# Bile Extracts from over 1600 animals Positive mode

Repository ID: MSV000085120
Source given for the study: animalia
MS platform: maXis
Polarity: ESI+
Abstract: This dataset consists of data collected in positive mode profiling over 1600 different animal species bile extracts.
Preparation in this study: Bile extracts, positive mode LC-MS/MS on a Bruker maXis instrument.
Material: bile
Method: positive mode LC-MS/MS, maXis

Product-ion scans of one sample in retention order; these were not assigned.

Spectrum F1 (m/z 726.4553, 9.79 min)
687.4362 [103], 686.4333 [447], 685.4296 [999]

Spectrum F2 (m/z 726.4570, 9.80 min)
687.4377 [103], 686.4326 [452], 685.4296 [999]

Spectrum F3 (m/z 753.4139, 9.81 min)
687.4424 [124], 686.4370 [381], 686.2861 [42], 685.4326 [999], 685.2447 [47], 495.2428 [48], 218.9246 [49]

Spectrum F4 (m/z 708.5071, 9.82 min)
664.4553 [322], 663.4438 [321], 608.3757 [350], 607.3898 [582], 552.3146 [368], 551.3204 [999], 551.2742 [231], 496.2685 [444], 495.2605 [863], 439.1891 [180]

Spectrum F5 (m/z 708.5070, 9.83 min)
664.4451 [130], 663.4438 [400], 608.3866 [175], 607.3766 [595], 552.3214 [236], 551.3293 [868], 551.2390 [136], 496.2660 [460], 495.2601 [999], 158.9656 [129]

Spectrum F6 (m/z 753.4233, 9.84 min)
688.4555 [52], 687.4432 [142], 687.3979 [75], 686.4314 [454], 685.4304 [999], 685.3693 [220], 685.2491 [70], 551.3300 [88], 495.2723 [65], 189.0656 [47]

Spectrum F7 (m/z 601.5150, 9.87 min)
601.5118 [999], 599.6075 [119], 599.5066 [501], 598.5146 [95], 542.4080 [119], 541.4176 [92], 531.4722 [97], 226.9544 [93], 200.9541 [112], 158.9622 [157]

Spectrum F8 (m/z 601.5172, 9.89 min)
601.5188 [999], 599.5191 [582], 598.5410 [150], 585.5433 [80], 542.4308 [146], 541.4051 [104], 226.9458 [353], 200.9542 [113], 158.9637 [190], 135.0066 [83]

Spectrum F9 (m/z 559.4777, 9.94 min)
557.5847 [253], 557.4800 [999], 557.4167 [198], 556.4440 [111], 542.5023 [167], 460.4248 [105], 226.9488 [309], 216.9251 [253], 158.9595 [140], 142.1274 [107]

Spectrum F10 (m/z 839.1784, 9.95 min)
839.1757 [999], 359.0249 [66], 357.0713 [65], 355.0686 [87], 301.0624 [70], 300.0605 [85], 299.0554 [91], 226.9524 [312], 225.0457 [68], 173.0807 [78]

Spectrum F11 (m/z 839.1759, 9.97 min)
839.1788 [999], 357.0630 [40], 356.0727 [43], 355.0688 [56], 301.0582 [28], 300.0601 [31], 299.0556 [31], 226.9522 [93], 224.0670 [26], 223.0641 [34]

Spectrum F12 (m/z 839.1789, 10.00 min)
839.1773 [999], 373.0892 [23], 357.0673 [40], 356.0679 [32], 355.0681 [43], 301.0609 [32], 300.0666 [27], 299.0590 [34], 226.9504 [56], 223.0622 [30]

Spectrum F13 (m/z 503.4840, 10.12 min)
503.4838 [999], 501.5275 [65], 501.4563 [160], 500.5281 [79], 486.4622 [57], 485.3405 [62], 268.2972 [439], 214.2511 [110], 198.2081 [82]

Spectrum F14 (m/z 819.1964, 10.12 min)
819.1932 [999], 817.5674 [44], 817.1792 [279], 817.0932 [63], 685.4314 [100], 482.5062 [67], 481.5037 [168], 481.4526 [48], 356.0720 [54], 226.9515 [126]

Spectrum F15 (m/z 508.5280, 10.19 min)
508.5258 [401], 269.3041 [287], 269.2671 [47], 268.2999 [999], 268.2469 [84], 257.2509 [45], 215.2504 [121], 214.2532 [649]

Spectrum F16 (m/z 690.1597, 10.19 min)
690.1607 [999], 686.4421 [54], 431.0890 [45], 362.0196 [46], 361.0201 [65], 360.0267 [68], 359.0281 [55], 356.0765 [41], 239.0984 [61], 167.0561 [54]

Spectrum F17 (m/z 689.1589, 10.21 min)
689.1562 [999], 686.4401 [65], 685.4294 [50], 431.0822 [48], 361.0217 [102], 360.0308 [95], 359.0248 [87], 355.0630 [41], 239.0940 [78], 225.0436 [44]

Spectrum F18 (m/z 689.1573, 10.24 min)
689.1591 [999], 686.4359 [132], 685.4316 [111], 361.0296 [132], 360.0286 [131], 359.0264 [96], 241.0929 [64], 240.0928 [84], 239.0914 [135], 167.0528 [72]

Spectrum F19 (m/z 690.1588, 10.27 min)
690.1544 [999], 688.6278 [109], 687.5967 [111], 687.4278 [75], 686.4377 [106], 361.0147 [178], 359.0266 [121], 239.0974 [97], 225.0477 [80], 167.0585 [93]

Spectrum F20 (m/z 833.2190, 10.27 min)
833.2157 [999], 831.2786 [110], 831.2042 [172], 508.4933 [66], 507.5249 [88], 507.4636 [63], 299.0568 [117], 275.0971 [67], 226.9509 [128], 158.9579 [62]

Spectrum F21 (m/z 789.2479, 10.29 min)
789.2487 [999], 787.5992 [30], 787.2257 [31], 786.6742 [33], 646.4860 [29], 583.4613 [43], 581.4904 [28], 377.2670 [30], 226.9478 [45], 184.0728 [104]

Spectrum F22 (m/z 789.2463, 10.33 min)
789.2524 [999], 786.6811 [62], 743.4625 [38], 646.4506 [39], 375.1883 [37], 226.9512 [45], 216.9293 [41], 184.0753 [276], 161.1408 [40], 158.9665 [41]

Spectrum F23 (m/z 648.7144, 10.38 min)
648.7134 [999], 646.6922 [208], 646.5321 [90], 645.5186 [68], 582.4901 [74], 581.4703 [105], 579.3722 [62], 573.5243 [69], 281.1306 [73], 184.8617 [66]

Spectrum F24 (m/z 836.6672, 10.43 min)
836.6635 [999], 835.1018 [76], 834.2075 [174], 834.0627 [60], 833.2227 [123], 833.1475 [76], 704.6194 [65], 362.9251 [148], 294.9428 [72], 226.9487 [335]

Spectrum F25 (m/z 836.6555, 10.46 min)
836.6605 [999], 834.9529 [65], 834.2378 [63], 834.1304 [62], 833.2668 [55], 430.9051 [67], 362.9153 [56], 301.1464 [68], 226.9521 [429], 158.9599 [77]

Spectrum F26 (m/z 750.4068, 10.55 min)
712.3775 [170], 711.3848 [515], 710.3833 [418], 709.3806 [999], 709.2944 [173], 709.2228 [47], 695.3483 [43], 616.5502 [43]

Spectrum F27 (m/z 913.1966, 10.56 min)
913.1916 [999], 361.0297 [60], 360.0301 [87], 357.0708 [106], 356.0771 [56], 355.0746 [94], 301.0496 [55], 226.9527 [73], 225.0406 [60], 223.0612 [54]

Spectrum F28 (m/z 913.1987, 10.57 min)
913.1965 [999], 372.1002 [43], 371.1023 [58], 357.0630 [50], 356.0670 [45], 355.0713 [86], 301.0585 [44], 299.0637 [81], 285.0068 [82], 223.0588 [57]

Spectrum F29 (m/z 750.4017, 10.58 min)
712.3939 [127], 711.3807 [741], 710.3845 [565], 710.2802 [96], 710.2360 [69], 709.3806 [999], 709.2426 [86], 270.9735 [77], 226.9568 [91], 158.9611 [54]

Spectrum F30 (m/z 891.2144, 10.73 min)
825.6270 [353], 825.4841 [358], 822.6418 [363], 655.5672 [344], 294.9436 [513], 227.9327 [457], 226.9508 [999], 216.9211 [363], 158.9670 [377], 95.0850 [382]

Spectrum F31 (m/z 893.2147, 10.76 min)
893.2110 [999], 891.2141 [646], 890.8618 [60], 890.1871 [51], 824.6402 [86], 687.3790 [52], 369.3609 [49], 361.0397 [57], 226.9511 [461], 158.9668 [215]

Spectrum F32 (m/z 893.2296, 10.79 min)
893.2272 [999], 891.2081 [239], 891.1483 [98], 891.0796 [65], 825.6722 [55], 294.9317 [42], 227.9511 [80], 226.9512 [752], 200.9405 [46], 158.9674 [268]

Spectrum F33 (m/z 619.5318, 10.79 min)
617.5787 [490], 617.5286 [648], 616.5509 [391], 558.0266 [707], 541.0189 [466], 540.0097 [999], 477.9988 [683], 393.9736 [612], 222.0236 [375], 195.0977 [399]

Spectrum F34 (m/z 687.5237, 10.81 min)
685.7123 [62], 685.5920 [167], 685.4354 [433], 684.6255 [115], 621.5475 [144], 620.5364 [386], 619.5313 [999], 553.4452 [64], 361.2687 [65], 158.9591 [51]

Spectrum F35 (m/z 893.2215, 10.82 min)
893.2231 [999], 891.2133 [146], 822.6803 [71], 509.2130 [55], 299.0592 [83], 227.9560 [135], 226.9505 [997], 226.9040 [98], 225.0426 [60], 158.9662 [500]

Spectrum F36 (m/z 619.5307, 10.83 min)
617.5573 [367], 617.4876 [280], 559.0335 [254], 558.0144 [526], 540.0071 [999], 529.4952 [330], 478.0004 [320], 331.9636 [441], 331.9336 [396], 289.9613 [291]

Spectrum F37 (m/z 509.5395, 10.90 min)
509.5394 [999], 271.3197 [34], 270.3090 [213], 269.2802 [15], 256.2595 [21], 244.2863 [17], 243.2877 [73], 242.2826 [322], 215.2560 [40], 214.2519 [220]

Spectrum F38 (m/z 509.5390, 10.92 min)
509.5395 [999], 271.3115 [41], 270.3122 [196], 257.2638 [15], 244.2930 [15], 243.2883 [85], 242.2812 [334], 215.2565 [38], 214.2509 [316]

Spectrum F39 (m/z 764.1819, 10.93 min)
764.1786 [999], 361.0275 [87], 359.0307 [30], 357.0673 [34], 301.0575 [69], 300.0649 [54], 299.0608 [55], 240.0989 [35], 239.0966 [33], 167.0568 [53]

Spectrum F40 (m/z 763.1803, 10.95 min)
763.1807 [999], 361.0278 [28], 360.0305 [26], 359.0279 [48], 301.0605 [39], 300.0599 [54], 299.0623 [80], 239.0955 [28], 225.0440 [25], 167.0560 [45]

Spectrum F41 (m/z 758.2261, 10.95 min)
429.0887 [162], 415.0368 [221], 359.0288 [562], 355.0670 [278], 301.0582 [163], 300.0627 [265], 299.0612 [999], 239.0940 [529], 225.0419 [317], 167.0565 [529]

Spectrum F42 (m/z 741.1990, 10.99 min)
359.0270 [558], 344.9763 [180], 301.0615 [225], 300.0609 [154], 299.0610 [999], 281.0526 [181], 239.0963 [416], 225.0430 [333], 167.0586 [701], 149.0464 [179]

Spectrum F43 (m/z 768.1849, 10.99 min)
768.1839 [164], 766.1815 [676], 765.1802 [999], 765.0322 [56], 764.1813 [391], 226.9503 [102]

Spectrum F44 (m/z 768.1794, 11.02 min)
768.1706 [142], 766.1805 [707], 765.1801 [999], 765.0646 [95], 764.1748 [334], 226.9514 [175]

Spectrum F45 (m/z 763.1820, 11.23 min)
763.1780 [999], 360.0328 [181], 359.0302 [119], 301.0614 [170], 300.0638 [98], 299.0620 [140], 239.0869 [113], 225.0480 [119], 216.9245 [109], 167.0586 [147]

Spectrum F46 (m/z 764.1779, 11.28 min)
764.1799 [999], 418.0292 [94], 361.0273 [100], 360.0285 [106], 302.0508 [89], 299.0599 [184], 226.9529 [221], 226.0410 [84], 218.9165 [100], 216.9257 [123]

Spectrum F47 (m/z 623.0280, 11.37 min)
623.0359 [999], 621.4141 [183], 620.6780 [266], 540.0109 [322], 419.3466 [188], 303.2973 [174], 280.9986 [433], 226.9563 [591], 216.9250 [220], 136.9937 [162]

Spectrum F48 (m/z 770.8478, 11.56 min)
706.6003 [93], 488.3826 [59], 430.9170 [46], 385.9872 [55], 362.9146 [134], 313.2238 [48], 294.9503 [52], 226.9513 [999], 158.9659 [254], 156.9803 [49]

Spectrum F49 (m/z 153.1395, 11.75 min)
153.1389 [999], 153.1069 [112], 153.0628 [52]

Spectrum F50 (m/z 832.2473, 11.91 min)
415.0351 [227], 373.0805 [228], 359.0280 [394], 356.0631 [286], 355.0704 [999], 300.0587 [250], 299.0600 [733], 239.0964 [646], 225.0427 [280], 167.0538 [276]

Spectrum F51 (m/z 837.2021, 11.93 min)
837.2001 [999], 357.0680 [57], 356.0692 [58], 355.0699 [100], 300.0531 [42], 299.0555 [77], 239.0922 [102], 226.9503 [98], 225.0401 [51], 167.0567 [51]

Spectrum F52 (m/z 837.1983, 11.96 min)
837.1986 [999], 357.0670 [47], 356.0726 [38], 355.0719 [57], 300.0606 [25], 299.0608 [54], 240.0934 [26], 239.0984 [45], 226.9499 [39], 225.0443 [23]

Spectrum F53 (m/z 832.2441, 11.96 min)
415.0360 [194], 359.0272 [307], 356.0687 [372], 355.0690 [999], 300.0633 [239], 299.0608 [954], 240.0953 [210], 239.0946 [801], 225.0425 [324], 167.0564 [430]

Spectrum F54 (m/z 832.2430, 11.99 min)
415.0328 [205], 359.0224 [266], 357.0659 [233], 356.0648 [383], 355.0675 [999], 299.0605 [901], 240.0970 [196], 239.0956 [854], 225.0402 [235], 167.0567 [333]

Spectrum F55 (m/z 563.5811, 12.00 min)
563.5846 [813], 294.9489 [55], 271.3192 [98], 270.3169 [200], 269.3085 [105], 269.2878 [112], 268.2967 [772], 226.9533 [999], 158.9647 [734], 106.9644 [54]

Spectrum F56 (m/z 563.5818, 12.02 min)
563.5882 [489], 430.9048 [56], 270.3168 [297], 270.2807 [58], 269.2974 [188], 268.2996 [513], 226.9536 [999], 165.1690 [54], 158.9630 [671], 156.9882 [56]

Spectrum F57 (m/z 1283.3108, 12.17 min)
1283.3226 [999], 1281.3179 [627], 1281.1429 [89], 736.8430 [33], 498.8899 [34], 430.9134 [50], 362.9326 [47], 294.9424 [42], 226.9507 [246], 158.9673 [47]

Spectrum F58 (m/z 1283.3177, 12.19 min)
1283.3185 [999], 1281.3199 [647], 1281.1799 [111], 811.6062 [56], 810.5974 [47], 808.4993 [62], 430.9159 [134], 226.9530 [307], 226.9201 [51], 158.9688 [46]

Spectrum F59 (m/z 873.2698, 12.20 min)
808.4935 [100], 806.4964 [78], 498.9146 [85], 430.9084 [227], 362.9268 [295], 294.9368 [219], 226.9539 [999], 226.9220 [245], 200.9534 [96], 158.9639 [255]

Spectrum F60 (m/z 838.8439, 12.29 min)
837.1953 [313], 430.9099 [168], 430.8811 [126], 362.9229 [293], 299.0589 [59], 294.9425 [126], 226.9515 [999], 184.0735 [112], 158.9635 [151], 146.9814 [75]
